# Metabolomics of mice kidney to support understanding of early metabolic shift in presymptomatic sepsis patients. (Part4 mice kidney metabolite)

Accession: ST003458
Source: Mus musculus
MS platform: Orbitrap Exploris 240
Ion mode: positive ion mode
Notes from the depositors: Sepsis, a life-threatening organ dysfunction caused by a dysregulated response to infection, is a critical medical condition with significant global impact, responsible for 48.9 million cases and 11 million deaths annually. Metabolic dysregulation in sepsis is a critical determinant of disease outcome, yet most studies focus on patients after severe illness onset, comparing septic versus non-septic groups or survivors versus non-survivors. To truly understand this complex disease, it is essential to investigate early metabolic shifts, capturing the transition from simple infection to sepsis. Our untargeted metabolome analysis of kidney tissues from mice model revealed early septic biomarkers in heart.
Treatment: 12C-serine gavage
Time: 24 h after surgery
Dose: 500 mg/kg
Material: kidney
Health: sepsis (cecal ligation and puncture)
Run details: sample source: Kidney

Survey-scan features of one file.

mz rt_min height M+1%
644.908 6.60 5.2e5 68
171.113 6.60 5.0e5 -
687.385 6.60 4.9e5 -
592.354 6.60 3.0e5 -
878.034 6.60 2.7e5 -
848.767 6.61 2.0e6 155
478.266 6.61 2.0e6 59
433.748 6.61 1.9e6 46
418.209 6.61 1.8e6 -
256.166 6.61 1.2e6 -
440.191 6.61 1.1e6 -
637.078 6.61 1.1e6 -
712.870 6.61 9.4e5 80
358.174 6.61 9.4e5 -
296.158 6.61 9.3e5 -
680.412 6.61 9.2e5 88
446.241 6.61 9.1e5 -
288.192 6.61 7.8e5 -
627.372 6.61 7.5e5 -
549.783 6.61 7.4e5 79
510.783 6.61 6.3e5 60
453.944 6.61 6.0e5 -
394.234 6.61 4.9e5 -
546.268 6.61 4.4e5 -
368.161 6.61 3.9e5 -
310.174 6.61 3.8e5 -
247.144 6.61 3.4e5 -
877.633 6.61 3.1e5 -
759.186 6.61 3.0e5 -
522.339 6.61 3.0e5 -
771.433 6.61 3.0e5 -
731.365 6.61 2.9e5 -
524.794 6.63 1.5e6 49
794.921 6.63 1.4e6 82
568.346 6.63 1.2e6 57
255.132 6.63 1.1e6 -
561.299 6.63 8.5e5 -
99.080 6.63 8.4e5 -
187.097 6.63 8.0e5 -
521.748 6.63 7.3e5 -
